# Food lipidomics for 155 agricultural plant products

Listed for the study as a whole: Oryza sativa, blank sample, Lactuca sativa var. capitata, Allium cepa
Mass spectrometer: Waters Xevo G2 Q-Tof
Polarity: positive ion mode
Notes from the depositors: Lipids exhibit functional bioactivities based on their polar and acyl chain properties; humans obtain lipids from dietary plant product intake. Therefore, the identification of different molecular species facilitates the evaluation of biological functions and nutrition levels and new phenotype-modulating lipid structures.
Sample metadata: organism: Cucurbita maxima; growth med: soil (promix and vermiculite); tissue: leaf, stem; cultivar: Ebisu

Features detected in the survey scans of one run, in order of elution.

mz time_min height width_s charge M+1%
782.715 7.64 8.8e3 6 1 65
723.719 7.64 4.1e3 6 1 32
654.618 7.64 2.8e3 8 - -
909.770 7.67 9.2e3 6 - -
695.616 7.67 2.3e3 5 - -
764.633 7.67 2.0e3 10 - -
894.756 7.69 3.8e4 6 1 66
935.784 7.69 3.4e3 7 1 89
880.716 7.77 5.2e3 8 1 60
818.724 7.77 4.3e3 9 1 65
994.859 7.79 2.3e3 5 1 67
807.672 7.81 3.0e3 12 - -
844.732 7.81 1.9e3 8 1 66
766.650 7.84 6.9e5 7 1 57
855.522 7.84 2.0e4 9 1 53
749.624 7.84 1.8e4 7 1 64
771.604 7.84 6.7e3 7 1 52
645.601 7.84 3.1e3 6 - -
808.689 7.84 2.9e3 7 - -
787.589 7.84 1.9e3 11 - -
870.753 7.92 4.0e4 7 1 64
911.782 7.92 4.2e3 8 1 48
391.283 7.92 1.8e3 26 1 26
794.721 7.94 6.6e3 6 1 49
896.767 7.96 1.9e4 11 1 60
820.737 8.01 4.7e3 7 1 61
604.602 8.02 3.3e3 5 1 37
852.796 8.03 2.0e3 6 1 52
658.611 8.05 3.2e3 7 1 54
937.794 8.06 1.9e3 12 1 72
898.768 8.10 2.1e3 2 1 43
808.736 8.10 1.8e3 10 - -
871.567 8.12 2.4e3 3 - -
682.646 8.12 7.2e3 4 1 59
704.630 8.13 1.9e3 17 - -
708.662 8.15 2.6e3 4 - -
409.379 8.15 2.2e3 7 1 39
846.753 8.17 2.2e4 5 1 57
966.823 8.17 2.3e3 5 1 68
887.781 8.17 2.3e3 6 - -
872.767 8.23 2.1e4 5 1 62
772.717 8.23 4.0e3 4 - -
913.795 8.23 1.8e3 5 1 87
898.784 8.28 1.1e4 8 - -
899.788 8.30 7.2e3 8 1 36
796.739 8.30 6.6e3 5 - -
872.577 8.30 1.8e3 5 - -
713.661 8.30 1.8e3 2 - -
672.627 8.31 1.1e4 5 1 49
797.739 8.33 4.4e3 5 - -
391.282 8.33 1.8e3 6 - -
698.644 8.35 4.1e3 5 1 46
537.438 8.35 1.9e3 14 - -
704.635 8.37 3.1e3 6 1 54
762.709 8.38 2.9e3 5 1 44
822.753 8.39 6.0e3 6 1 61
995.859 8.39 4.0e3 5 1 48
763.722 8.39 1.8e3 3 1 26
994.858 8.40 5.5e3 5 - -
848.768 8.46 1.0e4 6 1 62
924.794 8.49 2.1e3 5 - -
850.767 8.49 4.8e3 6 - -
545.509 8.50 1.8e3 5 - -
874.782 8.52 9.9e3 5 1 63
851.769 8.52 2.9e3 5 1 34
686.644 8.54 5.1e3 5 1 52
632.633 8.54 4.1e3 5 1 46
691.619 8.55 6.6e3 6 - -
834.709 8.55 4.0e3 5 - -
690.616 8.58 1.2e4 6 - -
900.799 8.58 6.8e3 10 1 63
673.590 8.58 4.1e3 5 1 55
831.718 8.58 3.1e3 4 1 61
395.367 8.58 3.0e3 6 1 34
835.716 8.58 2.6e3 5 - -
397.382 8.58 2.0e3 8 1 30
692.624 8.60 1.8e3 5 - -
994.854 8.61 5.0e3 4 1 60
536.436 8.61 3.0e3 15 - -
993.786 8.63 1.8e3 4 - -
704.630 8.68 1.7e4 7 1 56
409.382 8.68 1.7e4 7 1 35
840.756 8.68 2.7e3 5 1 66
950.831 8.73 1.9e3 5 1 67
690.616 8.75 2.1e4 7 1 53
395.367 8.75 4.4e3 7 1 29
724.714 8.75 1.9e3 7 - -
673.590 8.76 7.0e3 7 1 52
824.769 8.76 6.7e3 7 1 58
964.810 8.77 3.8e3 10 1 62
565.592 8.77 2.2e3 5 - -
582.615 8.79 3.2e3 7 1 39
850.782 8.81 6.0e3 6 - -
851.786 8.83 3.5e3 5 1 57
876.798 8.86 9.7e3 6 1 66
790.739 8.86 6.6e3 4 1 51
718.647 8.90 2.8e3 13 - -
692.631 8.91 2.4e4 7 1 46
675.605 8.91 7.8e3 7 1 53
397.381 8.91 5.8e3 6 1 29
902.813 8.92 8.6e3 6 1 58
423.398 8.93 2.4e3 12 - -
395.366 8.93 1.8e3 10 - -
545.506 9.00 1.2e4 5 1 45
831.765 9.00 1.8e3 5 1 78
1022.830 9.03 3.9e3 4 1 52
1021.820 9.05 4.6e3 12 - -
802.760 9.05 2.4e3 3 1 53
1022.901 9.05 2.0e3 6 - -
660.663 9.08 1.6e4 6 1 46
643.638 9.10 2.4e3 6 - -
692.629 9.13 2.4e3 5 1 53
1021.805 9.15 2.5e3 5 - -
828.780 9.15 2.2e3 5 1 51
978.862 9.15 8.4e3 6 1 74
692.640 9.15 2.7e3 4 - -
830.770 9.19 1.1e4 6 1 60
992.840 9.22 3.7e4 10 1 83
1033.868 9.22 5.1e3 8 1 75
747.604 9.22 3.2e3 8 - -
852.796 9.24 3.5e3 7 1 63
829.707 9.26 2.2e3 7 - -
748.606 9.26 2.0e3 7 1 32
879.823 9.26 1.7e3 6 - -
830.713 9.27 3.4e3 7 - -
831.717 9.28 1.4e4 6 1 58
752.747 9.28 2.1e3 6 1 63
431.350 9.30 5.8e3 6 1 35
878.810 9.30 2.6e3 7 - -
610.647 9.31 3.9e3 7 1 50
593.621 9.31 1.9e3 8 1 53
694.646 9.32 5.5e3 6 - -
904.834 9.32 3.0e3 5 - -
397.382 9.32 2.5e3 7 1 33
677.616 9.34 1.9e3 7 - -
695.651 9.35 2.7e3 8 - -
905.830 9.35 1.8e3 7 - -
880.808 9.36 4.1e3 6 1 79
391.283 9.37 2.0e3 68 - -
818.771 9.37 2.9e3 4 1 56
395.367 9.39 2.3e3 6 - -
870.802 9.40 4.6e3 6 - -
409.382 9.41 2.8e3 14 1 34
830.771 9.42 1.3e4 6 1 72
871.804 9.42 4.3e3 6 1 43
662.678 9.43 3.1e3 5 - -
768.753 9.48 2.6e3 5 1 41
910.825 9.48 2.3e3 4 - -
1050.848 9.49 2.4e3 4 - -
908.817 9.50 1.1e4 5 1 67
545.506 9.50 8.4e3 5 1 42
1050.860 9.52 1.9e3 7 - -
1049.857 9.54 2.1e3 3 - -
830.786 9.56 2.6e3 6 - -
1049.844 9.58 2.0e3 6 - -
395.366 9.60 2.7e3 5 1 32
1006.889 9.62 3.3e3 5 1 75
688.692 9.63 1.1e4 5 - -
689.697 9.64 5.3e3 6 - -
858.806 9.68 2.4e3 3 1 72
1020.870 9.69 1.5e4 8 1 70
1061.897 9.69 2.3e3 8 1 78
880.824 9.69 2.1e3 7 1 62
880.837 9.70 1.8e3 6 1 71
908.817 9.73 7.4e3 6 1 74
808.786 9.73 2.0e3 7 - -
780.778 9.78 3.4e3 6 - -
780.767 9.78 3.5e3 2 1 59
846.797 9.79 2.3e3 5 - -
397.383 9.80 3.7e3 6 - -
696.658 9.80 2.1e3 3 - -
847.813 9.80 1.8e3 3 1 25
638.674 9.81 4.2e3 2 - -
638.679 9.81 4.0e3 5 - -
639.683 9.83 1.9e3 6 1 29
908.839 9.84 2.1e3 5 1 64
391.285 9.84 1.8e3 5 - -
664.691 9.84 2.0e3 6 1 40
898.833 9.90 5.0e4 6 1 67
939.862 9.92 4.4e3 6 1 82
858.803 9.92 3.2e3 5 - -
989.708 9.92 3.1e3 7 1 61
987.707 9.92 2.2e3 7 1 87
858.822 10.07 2.6e3 7 1 69
938.866 10.12 4.6e3 5 1 62
884.841 10.13 2.1e3 7 1 62
1065.753 10.18 2.2e3 7 - -
976.882 10.19 3.3e4 6 1 75
1017.910 10.19 3.6e3 8 1 79
886.837 10.19 2.9e3 7 1 79
979.891 10.19 2.7e3 5 - -
836.819 10.21 1.6e4 6 1 64
716.726 10.21 3.9e3 6 1 52
1067.750 10.21 2.8e3 6 1 50
978.878 10.27 2.1e3 2 - -
834.820 10.27 2.4e3 6 - -
666.707 10.40 1.7e3 7 - -
926.859 10.40 1.1e4 6 1 74
886.828 10.42 5.1e3 5 1 63
876.843 10.42 2.3e3 5 - -
912.850 10.46 2.3e3 7 - -
914.859 10.50 1.6e4 6 1 71
978.890 10.54 5.8e3 6 1 88
1008.926 10.58 5.3e3 6 - -
969.919 10.59 1.9e3 5 1 23
1007.924 10.60 5.1e3 5 - -
966.894 10.60 4.1e4 6 1 75
1057.764 10.61 3.3e3 4 1 69
913.871 10.62 4.3e3 7 1 41
1055.766 10.62 2.7e3 6 - -
912.868 10.65 7.2e3 6 - -
864.848 10.70 3.6e3 6 1 82
914.872 10.70 1.8e3 2 - -
744.756 10.74 3.9e3 7 1 56
862.864 10.80 1.9e3 4 - -
863.855 10.80 1.7e3 6 1 54
916.884 10.86 2.4e3 5 1 75
1135.819 10.87 2.1e3 4 1 78
1044.942 10.88 3.7e4 7 1 82
1085.964 10.88 3.8e3 7 1 98
954.895 10.90 1.3e4 6 1 73
904.879 10.92 1.6e4 7 1 81
980.910 10.94 6.1e3 7 1 78
994.927 11.11 8.6e3 7 1 84
1035.956 11.12 1.8e3 5 1 66
391.283 11.15 1.9e3 72 1 18
941.901 11.15 1.8e3 4 - -
940.901 11.18 3.0e3 7 - -
1024.959 11.20 1.8e3 5 - -
982.923 11.21 1.5e4 7 1 69
892.876 11.27 4.7e3 6 1 68
1046.953 11.27 5.6e3 7 1 77
918.890 11.28 3.2e3 6 1 71
1034.956 11.33 3.4e3 6 - -
391.283 11.33 1.9e3 8 - -
1035.956 11.34 2.6e3 5 - -
982.925 11.46 2.1e3 7 - -
932.907 11.49 3.2e3 6 1 69
391.284 11.55 1.8e3 6 - -
391.282 11.62 1.8e3 14 - -
984.940 11.66 2.5e3 7 1 72
1022.953 11.70 1.1e4 8 1 86
1048.970 11.77 6.2e3 7 1 81
391.283 12.05 1.8e3 12 - -
960.942 12.17 4.2e3 9 - -
961.944 12.18 3.1e3 9 - -
986.962 12.19 2.2e3 7 1 78
986.953 12.21 2.5e3 5 - -
391.288 12.35 1.8e3 2 - -
1051.989 12.46 2.0e3 4 1 36
1051.001 12.47 1.8e3 5 - -
144.983 13.30 4.5e3 35 1 6
146.981 13.41 2.3e3 27 - -
